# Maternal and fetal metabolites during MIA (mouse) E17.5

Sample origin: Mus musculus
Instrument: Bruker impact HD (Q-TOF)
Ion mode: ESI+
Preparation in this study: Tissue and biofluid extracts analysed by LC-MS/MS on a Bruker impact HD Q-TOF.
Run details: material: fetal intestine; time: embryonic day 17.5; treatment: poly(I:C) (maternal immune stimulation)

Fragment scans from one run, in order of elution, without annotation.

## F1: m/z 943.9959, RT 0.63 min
137.0408:9 268.1047:6 375.9332:7 400.9133:6 434.0175:6 623.3821:6 681.9545:7 741.4906:9 800.8024:6 943.9987:100

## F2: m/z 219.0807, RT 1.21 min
83.0774:8 90.0561:10 116.0354:14 116.0532:15 155.9916:8 162.0087:17 196.9578:6 202.0550:17 215.0305:11 219.0815:100

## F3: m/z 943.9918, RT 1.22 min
271.1529:5 404.4954:11 428.0692:10 586.8862:5 626.2496:8 645.3751:6 663.3479:7 753.4002:6 928.7582:6 943.9976:100

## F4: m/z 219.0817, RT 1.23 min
84.0799:10 90.0538:23 116.0530:27 154.1868:14 173.0439:12 202.0324:13 202.0499:14 202.1069:11 204.1366:11 219.0807:100

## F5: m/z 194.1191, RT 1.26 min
110.9727:8 135.0446:24 146.9952:7 148.0063:6 164.9470:5 170.9998:6 177.0089:7 177.0596:5 190.9659:8 194.1181:100

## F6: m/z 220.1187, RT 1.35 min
85.0628:11 90.0564:16 116.0519:51 124.0307:11 138.0456:11 144.0451:11 174.0626:22 202.1104:21 213.9686:10 220.1202:100

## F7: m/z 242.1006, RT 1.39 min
113.0992:6 120.9590:7 125.0734:8 189.0535:8 213.0752:6 221.0473:11 223.1446:6 224.0918:6 233.0306:15 242.1025:100

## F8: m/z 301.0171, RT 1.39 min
159.0801:15 185.0845:19 186.0907:61 187.0985:13 221.0620:100 222.0655:9 223.0574:15 294.0855:8 299.1990:9 301.0180:19

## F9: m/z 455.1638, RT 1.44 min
129.0994:7 147.0604:23 149.0734:11 177.0311:10 180.0832:7 325.1018:100 326.1007:13 437.1553:16 453.2184:7 455.1653:69

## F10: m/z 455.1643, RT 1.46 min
118.0326:25 147.0590:23 149.0727:33 177.0304:17 296.0782:22 325.0981:100 326.1025:18 437.1571:38 438.1589:22 455.1596:77

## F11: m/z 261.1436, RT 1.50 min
86.0954:29 129.1070:13 130.0524:18 132.0797:10 132.1031:46 198.1108:15 201.0451:11 219.1420:10 244.1178:15 261.1429:100

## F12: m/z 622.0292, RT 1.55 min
212.1034:4 269.9926:4 289.9376:6 290.9306:3 393.9507:3 515.6689:5 540.0038:13 558.0199:8 620.2549:3 622.0308:100

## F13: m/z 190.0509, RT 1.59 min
141.9913:7 144.0116:11 144.0484:14 145.0204:7 146.0251:8 162.0564:100 162.9793:9 172.0441:7 173.1090:7 190.0485:73

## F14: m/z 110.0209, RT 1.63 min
82.9968:26 87.0042:52 95.0082:25 96.0092:100 99.0089:23

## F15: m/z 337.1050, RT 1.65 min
129.0992:9 180.9948:10 184.9886:9 206.8879:9 218.1333:12 248.0839:9 313.0529:10 335.1217:9 335.1620:12 337.1058:100

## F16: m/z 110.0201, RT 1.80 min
87.0051:96 93.0211:17 95.0137:17 96.0099:100 99.0139:78 99.9466:19 105.0101:12

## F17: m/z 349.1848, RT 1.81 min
86.0954:10 155.0701:8 198.9252:8 205.0592:6 220.9997:8 246.0357:8 246.9110:7 272.9937:7 347.3933:7 349.1829:100

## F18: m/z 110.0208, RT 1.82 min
82.9968:11 87.0052:97 96.0112:100 99.0123:37

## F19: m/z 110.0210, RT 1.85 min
87.0056:63 88.0157:18 90.9487:15 95.9543:18 96.0103:100 99.0119:63 105.0170:25 106.0114:27 108.0202:15

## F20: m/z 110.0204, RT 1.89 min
83.9935:18 87.0042:40 96.0108:100 98.0066:21 99.0148:28 99.0420:8 108.0202:20

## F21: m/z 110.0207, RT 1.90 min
87.0049:100 90.9034:14 96.0096:55 98.0169:13 99.0137:14 108.0151:12

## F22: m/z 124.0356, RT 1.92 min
83.0597:100 84.9621:85 99.9491:78 113.9663:74

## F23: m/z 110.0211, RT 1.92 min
86.9719:19 87.0069:21 95.0096:13 96.0077:100 97.0084:17 99.0114:40 105.0130:20 106.0175:23

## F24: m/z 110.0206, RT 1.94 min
87.0054:53 88.0231:15 90.9454:21 96.0103:100 98.0065:20 99.0120:23 100.0322:21

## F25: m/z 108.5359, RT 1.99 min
87.0062:19 96.5157:10 98.5122:100 101.4355:10 105.0122:8

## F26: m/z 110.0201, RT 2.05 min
86.0025:19 87.0030:25 96.0093:100 97.0085:19 97.0308:10 98.8944:6 99.0132:57 103.0255:15 110.0224:18

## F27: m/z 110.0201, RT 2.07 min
87.0041:100 96.0092:42 105.0140:16 108.0212:27

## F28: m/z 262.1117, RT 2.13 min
79.0555:11 132.0114:12 192.9856:11 218.1227:11 220.1341:9 223.0558:15 227.0431:10 245.0837:15 253.9637:11 262.1130:100

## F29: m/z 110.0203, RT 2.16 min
86.0048:38 87.0004:47 96.0089:69 97.0925:33 99.0128:100 100.0159:56 106.0343:42 108.0105:50

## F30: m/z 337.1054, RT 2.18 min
144.0814:11 149.0125:11 192.9829:16 229.0786:11 255.0072:12 299.0649:11 320.1937:11 323.8295:13 335.1139:16 337.1073:100

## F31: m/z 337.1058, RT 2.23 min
149.0119:10 179.0513:21 245.8983:8 280.9278:7 285.0661:8 290.0422:11 294.8427:8 299.1306:7 313.9280:7 337.1068:100

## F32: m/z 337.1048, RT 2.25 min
88.0197:6 146.9908:7 177.0360:8 261.1046:7 264.9977:9 280.8952:11 284.0446:8 302.1226:9 328.1859:12 337.1042:100

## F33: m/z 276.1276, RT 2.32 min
119.0853:7 125.0956:7 135.0311:7 157.0023:9 212.1131:18 219.0142:7 234.9548:8 258.1206:8 259.1034:19 276.1275:100

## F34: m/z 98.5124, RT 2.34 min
82.9978:50 87.0039:65 90.9406:33 95.0088:24 96.0092:100

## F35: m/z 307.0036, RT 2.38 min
85.0722:6 95.9640:8 155.0473:5 170.0565:5 202.0905:5 232.0022:4 250.0431:4 251.1366:6 305.2143:4 307.0065:100

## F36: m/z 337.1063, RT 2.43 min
86.0970:12 130.0881:13 134.0064:12 165.0018:12 165.9831:12 204.1302:13 247.0052:13 304.1316:13 335.1475:17 337.1048:100

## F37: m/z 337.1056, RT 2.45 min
162.0251:6 206.1024:6 216.9040:7 223.0252:6 295.0954:8 298.9991:6 325.1008:7 331.2152:8 331.9062:6 337.1064:100

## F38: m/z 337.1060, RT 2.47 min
111.0533:9 128.0703:9 195.0729:12 209.0775:9 259.0149:11 290.9937:13 319.9801:10 330.9229:12 331.1234:8 337.1067:100

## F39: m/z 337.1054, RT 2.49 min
157.0908:9 168.0293:10 175.0244:9 179.0498:10 233.0181:12 243.0161:9 269.0053:11 295.0738:9 335.0870:10 337.1082:100

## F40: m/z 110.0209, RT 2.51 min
79.2575:6 79.3107:10 79.3702:6 87.0045:42 96.0108:41 96.5078:11 98.5133:100 98.9972:14 101.7669:12 107.5216:19

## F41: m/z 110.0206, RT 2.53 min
87.0041:88 96.0099:94 96.1000:8 99.0147:100 108.0214:20

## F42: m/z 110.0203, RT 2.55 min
86.0067:46 87.0060:81 89.0160:43 96.0101:45 97.0075:45 99.0102:100 102.0268:42 104.0382:18 105.0138:37

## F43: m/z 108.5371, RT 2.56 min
87.0025:100 97.0111:32

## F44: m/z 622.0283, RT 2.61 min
241.9432:5 269.9412:4 289.9550:5 329.9737:4 331.9524:4 415.9622:4 457.9827:4 477.9952:8 540.0069:13 622.0302:100

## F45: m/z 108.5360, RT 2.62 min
87.0045:100 96.0111:40 96.8606:21 99.0134:22 104.0373:41

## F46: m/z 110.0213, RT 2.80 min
87.0035:100 96.0070:72 96.0994:14 97.0271:24 99.0144:64 106.0154:30

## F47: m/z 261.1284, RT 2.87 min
86.9889:9 100.1131:10 116.0167:10 141.9934:10 162.0342:17 203.0118:16 206.9884:10 209.0927:9 245.1013:10 261.1262:100

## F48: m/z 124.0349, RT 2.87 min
80.0518:100 84.9587:58

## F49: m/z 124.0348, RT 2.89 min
80.0485:78 100.0133:78 124.0355:100

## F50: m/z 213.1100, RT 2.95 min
84.9603:21 122.9954:11 125.9878:10 149.9431:11 164.0602:12 168.0144:14 181.0531:14 189.0207:15 202.0527:14 213.1122:100

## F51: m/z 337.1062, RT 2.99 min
134.9995:10 141.1265:13 170.0247:11 208.1071:10 227.9956:11 256.9545:12 265.1050:11 303.0726:14 309.1047:10 337.1068:100

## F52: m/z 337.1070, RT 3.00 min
116.0676:14 120.0779:14 193.0005:18 255.9484:14 282.0120:12 306.0939:12 313.3553:12 319.2112:19 335.2195:13 337.1095:100

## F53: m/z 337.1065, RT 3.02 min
133.8333:13 143.0178:9 219.9841:9 228.9485:10 228.9852:10 261.0647:8 263.0269:9 304.1169:8 309.0442:15 337.1074:100

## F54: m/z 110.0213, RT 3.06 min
77.9988:37 86.0066:17 87.0028:58 96.0106:100 99.0142:16 105.0168:30

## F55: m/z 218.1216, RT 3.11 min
149.0077:13 154.9469:12 172.1199:26 174.0936:18 177.0119:14 184.0225:11 193.0213:11 195.0139:13 201.0992:18 218.1194:100

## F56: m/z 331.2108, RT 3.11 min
143.8974:8 149.0553:8 188.0355:8 257.0103:15 267.9404:9 293.1167:11 322.9685:8 329.1882:18 329.2472:11 331.2102:100

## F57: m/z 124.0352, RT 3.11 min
123.0560:100 124.0414:16 124.0876:10

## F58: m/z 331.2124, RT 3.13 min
109.0982:9 149.0623:27 194.9451:12 249.0742:8 285.1046:11 292.0217:9 297.9780:9 329.1389:12 329.2040:10 331.2105:100

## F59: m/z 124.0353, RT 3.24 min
84.9618:34 86.9570:33 90.9503:38 102.9672:24 113.9628:30 124.0377:100

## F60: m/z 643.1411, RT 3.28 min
106.9615:15 129.1036:18 333.0646:100 334.0599:22 440.9999:16 486.9981:12 544.2457:12 578.1760:14 628.8101:13 640.6946:15

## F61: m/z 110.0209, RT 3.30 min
87.0039:78 96.0099:100 99.0090:13 110.0225:11

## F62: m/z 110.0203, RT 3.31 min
87.0039:100 96.0134:20 97.0092:21 99.0123:42 100.0262:11 105.0162:22

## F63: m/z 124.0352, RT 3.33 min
80.0453:54 112.0307:38 124.0358:100

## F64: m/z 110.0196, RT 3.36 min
87.0040:41 88.0051:25 96.0103:100 98.0247:28 105.0151:26

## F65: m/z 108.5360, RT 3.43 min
86.5090:9 87.0042:18 92.7740:4 95.9922:9 96.0065:11 97.5141:22 98.5109:100

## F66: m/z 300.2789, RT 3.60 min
132.9842:11 140.1408:18 197.9530:11 198.0077:13 205.9649:10 212.1084:12 221.1008:17 236.9600:12 263.7318:24 300.2823:100

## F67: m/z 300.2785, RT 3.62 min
140.1505:12 141.1514:10 142.0945:6 205.0294:6 215.0032:8 231.1039:7 234.1508:6 255.9934:7 284.2575:6 300.2827:100

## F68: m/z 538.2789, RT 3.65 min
126.0219:14 148.0045:35 150.0023:11 321.9348:8 413.2522:8 485.2409:9 498.4854:7 502.2642:25 520.2758:11 538.2759:100

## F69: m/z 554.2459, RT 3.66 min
296.9311:4 339.9427:4 352.1290:6 424.3719:5 500.2106:6 518.2258:8 519.2238:7 536.2338:30 538.2318:5 554.2489:100

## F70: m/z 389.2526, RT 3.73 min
121.0266:4 125.1363:3 215.0115:5 268.9864:3 300.8720:4 309.9895:3 311.1139:3 331.2039:3 348.9118:3 389.2553:100

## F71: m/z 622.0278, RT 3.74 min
311.9506:4 393.9711:4 397.1899:3 413.9796:4 456.9886:3 475.9966:3 540.0120:10 570.2401:4 608.2303:3 622.0292:100

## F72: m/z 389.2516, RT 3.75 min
95.0845:7 202.9881:6 219.1018:5 227.1441:8 248.0111:7 289.1488:7 343.1941:5 387.1773:7 387.2605:8 389.2536:100

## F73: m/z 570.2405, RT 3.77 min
163.9689:12 243.1290:9 359.9688:8 413.8051:11 455.5152:8 476.0597:8 486.5684:8 552.2284:17 553.0482:9 570.2394:100

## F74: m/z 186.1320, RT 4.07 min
75.0272:7 131.9774:7 144.9918:6 149.0111:12 149.0396:11 153.9646:8 163.1162:100 167.1428:8 181.1259:23 186.1304:30

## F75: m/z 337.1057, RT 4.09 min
99.0255:8 145.0079:7 208.0653:7 237.0036:7 265.1475:9 294.9957:7 319.2650:9 335.1537:8 335.2180:9 337.1053:100

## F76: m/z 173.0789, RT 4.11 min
84.9616:6 130.1687:5 131.9300:16 132.0030:16 133.9278:6 149.9414:19 150.0147:100 151.0135:4 167.9477:8 173.0784:78

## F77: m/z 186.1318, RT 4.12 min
75.0283:24 127.0815:13 145.1044:18 149.0482:14 160.9857:18 163.1138:100 164.0589:13 181.1264:50 181.9193:14 186.1310:32

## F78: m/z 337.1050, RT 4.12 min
99.8725:15 183.0705:12 193.0087:21 196.8888:16 215.8699:13 265.0847:23 309.0904:12 312.8632:12 331.2098:21 337.1067:100

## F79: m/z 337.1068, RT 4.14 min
99.9881:9 165.9421:14 276.9997:9 279.0407:8 296.6803:8 307.9624:9 317.0027:8 319.2052:11 321.1261:9 337.1070:100

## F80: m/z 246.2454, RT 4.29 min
117.0555:12 136.9866:11 165.0075:10 169.0256:14 171.0787:15 196.9450:13 217.9973:13 220.0157:15 222.9905:14 246.2429:100

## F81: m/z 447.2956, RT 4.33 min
221.9265:6 250.9226:5 257.9635:6 281.0876:5 294.2258:6 337.2016:8 366.4535:6 383.1582:6 445.2972:6 447.2938:100

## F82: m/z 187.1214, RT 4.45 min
113.9645:7 121.0711:8 141.0939:17 145.9297:9 153.9553:10 187.1202:100

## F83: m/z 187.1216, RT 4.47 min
109.0662:12 144.9988:20 158.0284:14 163.1330:18 163.9217:17 165.0762:41 175.1781:14 181.1287:13 181.9597:23 187.1244:100

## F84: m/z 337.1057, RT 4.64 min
117.9949:8 199.0686:10 237.9898:14 249.0177:11 273.9758:13 299.1316:12 301.2069:8 308.0327:8 333.0868:7 337.1072:100

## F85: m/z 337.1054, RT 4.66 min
176.0033:9 190.9401:9 203.0559:8 248.1839:13 257.2472:10 261.9261:10 285.0962:9 288.9232:13 331.1119:9 337.1035:100

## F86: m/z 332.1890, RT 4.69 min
132.0137:7 149.0627:13 154.1253:7 212.1210:5 230.1199:8 249.2345:5 256.2239:5 276.1273:10 315.1648:6 332.1900:100

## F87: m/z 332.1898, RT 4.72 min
132.0114:12 137.0945:9 149.0606:18 154.1251:7 212.1099:14 228.2002:12 246.1321:7 304.9287:7 330.2313:8 332.1893:100

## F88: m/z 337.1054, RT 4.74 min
131.0050:15 200.9675:7 221.9840:9 224.2573:10 256.0034:8 275.0721:9 287.0338:9 304.9803:10 312.8642:8 337.1039:100

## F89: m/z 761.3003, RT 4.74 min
297.1246:49 299.1389:100 300.1401:18 475.1723:66 476.1756:21 524.9294:7 583.2496:53 584.2558:15 759.2864:54 761.2949:20

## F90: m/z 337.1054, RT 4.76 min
82.9461:6 107.0695:5 140.0769:9 206.9214:5 226.9660:6 239.0470:7 250.2147:5 298.0012:9 321.0126:8 337.1025:100

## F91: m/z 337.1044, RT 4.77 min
115.0774:8 215.0962:6 219.0583:7 227.0827:6 285.2252:8 294.9642:7 320.2831:8 333.3736:9 335.2150:8 337.1076:100

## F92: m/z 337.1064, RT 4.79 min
159.1143:12 255.1739:11 256.0015:13 293.0522:11 294.9517:13 297.0984:14 313.1046:12 313.9857:12 335.1646:11 337.1053:100

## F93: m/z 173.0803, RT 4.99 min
80.9952:15 122.0183:11 131.9314:12 132.0003:10 149.9429:16 150.0134:100 152.0623:12 158.9925:19 168.9092:11 173.0787:49

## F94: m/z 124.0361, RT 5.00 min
84.9597:62 88.0227:93 113.9664:100

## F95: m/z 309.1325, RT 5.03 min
119.9872:2 121.0280:1 135.0034:1 218.9801:2 263.9836:1 267.0145:1 279.1054:2 284.9313:3 292.9881:2 309.1318:100

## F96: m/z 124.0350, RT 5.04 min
80.9934:30 113.9676:100 124.0389:72

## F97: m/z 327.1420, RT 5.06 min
131.0007:8 194.8913:8 251.0133:10 277.1487:7 281.1328:10 288.9262:7 302.6822:7 310.6773:14 322.9855:8 327.1427:100

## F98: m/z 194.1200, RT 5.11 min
114.9713:68 129.0187:57 135.0451:100 137.0582:45 138.1280:45 149.1294:39 157.0156:73 165.0145:95 167.0268:52 183.0095:66

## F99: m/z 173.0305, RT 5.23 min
84.9565:12 115.9611:16 122.0245:11 130.0677:22 130.9702:21 131.0024:15 149.9364:17 150.0143:100 151.0169:13 169.9502:11

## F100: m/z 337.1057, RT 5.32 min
77.0402:15 171.1192:10 260.1267:11 265.9702:10 279.0883:10 281.7007:15 294.0350:11 305.0255:12 314.0592:11 337.1077:100

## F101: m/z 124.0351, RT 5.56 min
84.9619:100 124.0364:42

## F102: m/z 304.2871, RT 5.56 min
122.0840:19 174.0221:10 176.0683:10 177.0342:13 193.0198:11 222.9251:10 255.9998:16 256.2668:21 267.0250:13 304.2850:100

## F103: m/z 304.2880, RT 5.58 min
122.0821:11 188.9727:11 196.7752:14 229.0047:21 235.1068:11 240.9927:14 256.2643:17 269.1480:13 275.9419:12 304.2847:100

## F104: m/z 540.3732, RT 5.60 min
184.0726:16 255.2112:19 365.3239:32 486.3488:32 498.4984:15 504.3577:42 507.4960:16 522.3604:46 523.3788:19 540.3750:100

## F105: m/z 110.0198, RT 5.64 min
87.0060:37 95.9724:8 96.0097:100 99.0105:26 107.0251:16 108.0180:20 110.0169:21

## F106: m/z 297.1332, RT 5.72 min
81.0359:12 129.0564:20 133.0626:100 135.0705:14 221.0069:13 225.1072:16 244.0849:17 265.9151:16 266.9960:17 297.1331:41

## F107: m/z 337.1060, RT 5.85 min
224.9482:9 282.0614:13 284.9803:10 302.0656:14 315.9302:10 317.9776:11 321.2024:14 326.2100:10 335.2326:25 337.1093:100

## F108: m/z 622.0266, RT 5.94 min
245.9456:4 248.9165:5 269.9407:4 285.9603:4 333.9506:5 393.9717:7 413.9847:6 540.0074:16 558.0154:7 622.0303:100

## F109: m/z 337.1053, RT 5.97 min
148.9920:12 149.0575:13 217.1949:12 223.0414:17 230.0948:14 262.9705:13 272.0994:16 286.9192:17 331.2109:23 337.1089:100

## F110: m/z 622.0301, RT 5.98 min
238.0920:4 311.9096:4 311.9595:4 405.4359:4 455.9982:5 476.0065:4 478.0016:7 507.9308:4 540.0085:4 622.0271:100

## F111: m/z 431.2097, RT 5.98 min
133.0646:100 134.0667:15 140.1415:8 239.9928:13 279.1173:11 295.0969:9 297.1344:46 327.0960:13 373.9656:9 387.9879:9

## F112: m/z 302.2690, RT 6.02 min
83.0501:15 85.0844:12 113.0655:11 120.0613:11 176.1035:12 230.1515:10 236.1221:10 256.2600:21 277.9729:15 302.2729:100

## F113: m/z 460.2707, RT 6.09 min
111.0353:4 119.0858:100 135.0798:22 136.0849:4 281.1412:12 304.1453:4 375.2282:4 415.2110:72 416.2158:29 460.2695:35

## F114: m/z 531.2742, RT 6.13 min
111.0443:5 118.0876:27 119.0856:100 133.0639:11 135.0808:10 263.1248:9 281.1351:6 437.1937:34 438.2000:14 531.2736:21

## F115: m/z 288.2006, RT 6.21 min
81.0701:11 100.0702:10 131.0055:10 160.1977:11 191.9459:12 242.1934:17 245.1669:12 268.2580:21 286.2801:11 288.1968:100

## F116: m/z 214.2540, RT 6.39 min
85.1072:17 131.9262:8 134.9594:8 143.9976:28 148.9828:9 150.0147:11 172.9613:8 174.1276:8 192.9963:7 214.2533:100

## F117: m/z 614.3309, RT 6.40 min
123.0627:15 170.0812:16 188.0927:38 311.2585:74 312.2659:17 530.2901:14 531.2942:15 578.3065:24 596.3204:29 614.3311:100

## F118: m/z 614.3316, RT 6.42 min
145.1088:10 159.0840:9 188.0903:16 220.0409:10 311.2572:52 490.2422:11 530.2806:38 596.3268:24 597.3287:15 614.3339:100
